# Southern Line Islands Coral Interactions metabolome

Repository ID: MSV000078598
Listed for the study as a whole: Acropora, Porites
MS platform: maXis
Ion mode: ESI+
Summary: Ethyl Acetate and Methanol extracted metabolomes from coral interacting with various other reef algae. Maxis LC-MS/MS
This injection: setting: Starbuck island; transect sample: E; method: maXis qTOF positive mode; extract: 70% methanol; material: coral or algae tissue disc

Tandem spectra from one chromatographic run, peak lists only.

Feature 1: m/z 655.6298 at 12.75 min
116.094; 361 / 171.098; 354 / 181.091; 329 / 191.038; 335 / 191.061; 329 / 226.949; 323 / 231.082; 304 / 233.083; 329 / 242.942; 380 / 273.104; 380 / 308.195; 329 / 345.180; 297 / 364.122; 323 / 380.210; 329 / 383.216; 373 / 417.310; 304 / 487.420; 297 / 520.593; 310 / 652.415; 367 / 653.390; 449 / 653.513; 436 / 653.574; 999

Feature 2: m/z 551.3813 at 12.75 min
107.060; 383 / 124.125; 376 / 164.077; 391 / 234.130; 428 / 268.304; 518 / 270.279; 534 / 283.312; 639 / 285.286; 368 / 302.186; 398 / 321.255; 413 / 323.149; 376 / 417.253; 383 / 433.256; 376 / 464.517; 556 / 477.257; 406 / 491.303; 376 / 492.546; 999 / 493.545; 436 / 495.277; 406 / 548.403; 601 / 548.822; 376 / 549.364; 473

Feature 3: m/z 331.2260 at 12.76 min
109.068; 546 / 120.085; 999 / 121.099; 573 / 123.080; 493 / 161.017; 453 / 170.978; 413 / 177.088; 639 / 179.139; 559 / 182.097; 493 / 193.093; 533 / 195.106; 653 / 233.089; 506 / 240.177; 546 / 248.866; 466 / 273.111; 479 / 273.140; 413 / 273.186; 679 / 275.127; 466 / 283.145; 626 / 285.225; 453 / 291.046; 599 / 329.193; 679

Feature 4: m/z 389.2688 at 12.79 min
120.078; 359 / 131.964; 412 / 147.083; 359 / 169.066; 404 / 172.050; 359 / 175.039; 381 / 178.988; 328 / 203.102; 389 / 219.147; 458 / 222.085; 328 / 261.153; 343 / 264.030; 335 / 269.070; 359 / 275.137; 366 / 277.152; 328 / 290.188; 351 / 331.186; 511 / 333.128; 351 / 335.170; 366 / 371.255; 397 / 373.241; 381 / 387.242; 999

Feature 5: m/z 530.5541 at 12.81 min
123.111; 560 / 158.966; 999 / 223.090; 538 / 226.951; 824 / 233.119; 516 / 253.142; 494 / 257.001; 549 / 281.132; 494 / 303.243; 494 / 306.095; 494 / 311.699; 670 / 317.208; 911 / 346.772; 516 / 391.213; 505 / 403.287; 494 / 417.355; 791 / 446.223; 582 / 465.344; 549 / 471.383; 714 / 475.269; 494 / 513.383; 879 / 527.365; 725

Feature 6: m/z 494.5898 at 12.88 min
134.076; 400 / 148.083; 290 / 158.962; 999 / 165.086; 290 / 173.078; 303 / 179.069; 529 / 179.107; 342 / 189.087; 374 / 205.197; 309 / 220.782; 348 / 225.076; 290 / 226.260; 296 / 279.124; 303 / 288.039; 329 / 314.308; 374 / 317.180; 290 / 351.223; 316 / 357.156; 303 / 360.387; 355 / 421.480; 290 / 492.322; 593 / 492.345; 361

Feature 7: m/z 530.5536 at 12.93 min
158.967; 610 / 161.098; 597 / 209.059; 584 / 226.949; 999 / 235.093; 623 / 257.088; 636 / 275.156; 571 / 276.162; 571 / 277.149; 610 / 279.167; 571 / 291.223; 597 / 343.146; 649 / 427.365; 662 / 441.298; 675 / 443.389; 584 / 460.335; 623 / 467.468; 610 / 471.379; 623 / 488.479; 779 / 527.407; 792 / 528.391; 961 / 528.449; 921

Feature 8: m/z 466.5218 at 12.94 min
123.112; 194 / 136.089; 187 / 158.968; 202 / 163.143; 171 / 177.152; 218 / 193.110; 187 / 235.096; 202 / 240.282; 237 / 242.246; 661 / 242.280; 397 / 250.150; 194 / 264.124; 198 / 280.279; 175 / 291.165; 194 / 329.860; 175 / 331.177; 183 / 334.227; 175 / 349.227; 187 / 378.193; 187 / 408.217; 179 / 463.307; 373 / 464.305; 999

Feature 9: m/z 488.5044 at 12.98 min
107.087; 626 / 120.074; 650 / 125.109; 638 / 131.156; 590 / 158.965; 601 / 226.952; 999 / 236.092; 590 / 265.037; 830 / 265.108; 566 / 277.178; 566 / 359.214; 590 / 375.317; 842 / 401.205; 686 / 416.335; 638 / 417.293; 566 / 423.333; 601 / 429.131; 626 / 429.267; 830 / 431.243; 782 / 445.131; 566 / 457.409; 590 / 486.352; 842

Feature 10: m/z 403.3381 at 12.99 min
101.075; 695 / 123.043; 830 / 132.990; 695 / 157.088; 847 / 169.071; 982 / 195.092; 813 / 202.164; 948 / 210.085; 762 / 212.118; 695 / 216.131; 745 / 278.153; 711 / 307.210; 779 / 313.215; 813 / 331.188; 711 / 331.238; 880 / 333.171; 711 / 351.215; 847 / 362.176; 813 / 391.390; 745 / 401.256; 847 / 401.267; 999 / 401.293; 813

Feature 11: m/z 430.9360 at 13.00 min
90.978; 149 / 123.085; 91 / 149.134; 84 / 158.963; 999 / 205.093; 99 / 226.952; 208 / 243.055; 89 / 249.111; 87 / 249.149; 87 / 296.176; 95 / 303.146; 89 / 311.313; 89 / 313.181; 93 / 319.190; 205 / 327.115; 117 / 329.250; 87 / 343.205; 91 / 387.296; 130 / 387.718; 112 / 429.191; 93 / 429.298; 87 / 429.336; 145

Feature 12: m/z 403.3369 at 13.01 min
104.992; 379 / 129.989; 767 / 135.041; 441 / 190.989; 356 / 193.118; 387 / 201.011; 333 / 233.120; 333 / 256.144; 364 / 261.179; 387 / 271.115; 349 / 276.109; 364 / 277.142; 620 / 284.104; 379 / 286.245; 403 / 287.148; 426 / 293.163; 364 / 307.078; 504 / 307.188; 333 / 328.185; 434 / 331.215; 790 / 401.224; 356 / 401.276; 999

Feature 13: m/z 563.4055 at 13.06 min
87.060; 73 / 107.966; 65 / 158.965; 223 / 183.216; 67 / 206.088; 68 / 226.951; 999 / 274.118; 71 / 284.295; 90 / 284.335; 73 / 296.309; 81 / 319.151; 64 / 357.141; 70 / 373.295; 65 / 428.266; 70 / 462.318; 65 / 526.806; 65 / 532.339; 67 / 560.406; 91 / 561.359; 222 / 561.415; 74 / 561.477; 132 / 561.871; 107

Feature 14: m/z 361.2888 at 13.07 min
90.978; 739 / 111.045; 322 / 137.131; 425 / 147.112; 299 / 158.964; 999 / 159.971; 322 / 161.111; 362 / 177.012; 322 / 191.986; 322 / 206.086; 354 / 207.145; 260 / 225.110; 362 / 226.951; 291 / 268.310; 354 / 275.115; 268 / 302.246; 322 / 304.201; 260 / 308.150; 448 / 314.256; 385 / 319.198; 275 / 339.099; 338 / 353.746; 519

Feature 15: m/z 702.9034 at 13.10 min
158.968; 200 / 192.106; 53 / 195.061; 49 / 216.930; 45 / 221.154; 47 / 226.953; 999 / 227.950; 78 / 242.207; 50 / 294.938; 149 / 319.149; 45 / 332.169; 52 / 362.932; 434 / 363.923; 74 / 385.369; 52 / 430.920; 114 / 488.888; 52 / 498.893; 50 / 504.457; 47 / 524.629; 58 / 566.475; 46 / 568.025; 46 / 599.541; 48

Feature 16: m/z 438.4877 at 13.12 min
123.086; 308 / 133.106; 268 / 138.089; 362 / 163.149; 261 / 164.083; 275 / 172.170; 288 / 186.188; 999 / 222.155; 295 / 237.107; 295 / 242.249; 275 / 249.104; 322 / 256.276; 288 / 271.169; 268 / 283.073; 295 / 284.062; 255 / 305.134; 288 / 325.122; 355 / 361.210; 261 / 364.212; 255 / 436.173; 261 / 436.231; 349 / 436.314; 281

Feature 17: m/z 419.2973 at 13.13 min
125.061; 632 / 135.079; 543 / 156.061; 602 / 157.070; 573 / 158.961; 749 / 191.106; 646 / 205.040; 661 / 205.074; 676 / 235.101; 588 / 249.183; 999 / 293.133; 867 / 305.238; 573 / 333.204; 558 / 351.408; 588 / 359.170; 573 / 361.233; 573 / 363.226; 764 / 401.295; 646 / 417.205; 588 / 417.265; 779 / 417.303; 573 / 417.361; 926

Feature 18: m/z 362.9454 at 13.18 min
156.952; 160 / 158.851; 175 / 158.963; 999 / 159.974; 141 / 170.000; 167 / 175.077; 134 / 190.163; 141 / 225.140; 123 / 226.951; 576 / 234.009; 167 / 237.140; 167 / 266.161; 145 / 268.302; 189 / 273.159; 126 / 276.164; 134 / 305.179; 123 / 307.121; 123 / 344.340; 126 / 345.171; 163 / 360.231; 137 / 361.164; 134 / 361.224; 215

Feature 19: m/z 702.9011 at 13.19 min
78.961; 36 / 158.966; 62 / 160.972; 33 / 226.953; 999 / 226.999; 31 / 227.955; 128 / 279.880; 31 / 293.109; 32 / 294.938; 102 / 362.928; 350 / 363.189; 36 / 363.935; 36 / 378.278; 33 / 430.921; 167 / 431.924; 39 / 498.896; 81 / 683.669; 35 / 700.977; 34

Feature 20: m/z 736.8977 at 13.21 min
157.104; 375 / 158.966; 562 / 215.141; 419 / 225.068; 419 / 226.954; 928 / 230.236; 419 / 235.136; 366 / 271.090; 375 / 304.903; 384 / 306.891; 375 / 353.197; 455 / 362.933; 624 / 366.300; 375 / 383.198; 428 / 425.164; 366 / 430.924; 999 / 653.385; 482 / 702.877; 633 / 703.878; 419 / 704.612; 401 / 734.585; 714 / 734.624; 455

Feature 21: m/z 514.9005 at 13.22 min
106.950; 455 / 111.122; 792 / 128.955; 303 / 158.961; 489 / 159.974; 386 / 163.103; 282 / 174.941; 538 / 208.890; 351 / 242.922; 999 / 245.048; 331 / 262.920; 282 / 277.176; 296 / 318.791; 310 / 323.183; 351 / 328.146; 282 / 336.137; 296 / 336.798; 282 / 447.248; 303 / 479.292; 372 / 495.297; 317 / 511.539; 386 / 513.400; 344

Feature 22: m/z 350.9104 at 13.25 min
106.062; 504 / 124.953; 559 / 132.099; 422 / 140.925; 458 / 154.908; 412 / 158.880; 486 / 171.010; 403 / 174.894; 422 / 199.932; 385 / 206.057; 486 / 208.013; 376 / 214.907; 458 / 227.060; 449 / 228.885; 412 / 230.897; 422 / 268.225; 541 / 282.907; 394 / 291.111; 440 / 293.057; 394 / 298.960; 394 / 349.190; 999 / 349.312; 467

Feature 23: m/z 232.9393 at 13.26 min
58.901; 272 / 106.061; 350 / 112.923; 307 / 129.074; 272 / 134.059; 464 / 140.916; 535 / 141.917; 350 / 144.013; 368 / 157.887; 315 / 158.033; 280 / 158.928; 999 / 163.909; 386 / 169.045; 386 / 176.873; 333 / 176.937; 456 / 183.038; 359 / 186.175; 342 / 187.023; 430 / 194.942; 324 / 196.923; 333 / 197.099; 386 / 218.037; 289

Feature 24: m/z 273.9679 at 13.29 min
137.056; 310 / 140.916; 379 / 141.919; 492 / 146.909; 371 / 156.894; 416 / 158.926; 999 / 158.947; 394 / 160.888; 325 / 163.919; 394 / 170.991; 325 / 171.106; 356 / 174.903; 681 / 176.935; 363 / 179.944; 386 / 185.858; 340 / 192.944; 484 / 208.030; 318 / 213.084; 394 / 214.915; 643 / 216.919; 401 / 255.176; 363 / 260.838; 333

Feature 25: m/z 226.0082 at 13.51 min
97.969; 357 / 98.937; 382 / 98.964; 366 / 104.957; 374 / 114.956; 422 / 118.937; 333 / 119.956; 366 / 120.951; 755 / 126.962; 374 / 138.963; 999 / 148.948; 382 / 149.949; 333 / 154.930; 390 / 156.975; 455 / 160.938; 349 / 167.921; 366 / 168.908; 414 / 174.985; 333 / 177.003; 341 / 194.906; 349 / 213.032; 366 / 220.936; 357

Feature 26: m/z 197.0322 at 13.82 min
107.054; 512 / 116.973; 390 / 120.951; 779 / 122.957; 341 / 123.138; 106 / 131.968; 300 / 138.955; 309 / 139.013; 81 / 139.963; 252 / 140.961; 284 / 156.931; 227 / 156.964; 999 / 158.960; 357 / 172.920; 171 / 174.971; 658 / 175.007; 268 / 176.932; 171 / 193.005; 211 / 194.909; 284

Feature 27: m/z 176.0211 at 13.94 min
94.993; 311 / 106.973; 296 / 106.998; 674 / 107.086; 370 / 115.969; 355 / 115.989; 348 / 118.970; 289 / 120.963; 355 / 129.964; 252 / 133.070; 289 / 134.948; 259 / 138.956; 584 / 138.981; 303 / 139.951; 229 / 144.054; 340 / 146.046; 303 / 152.955; 237 / 154.998; 311 / 155.919; 252 / 156.972; 999 / 158.976; 326 / 164.979; 326
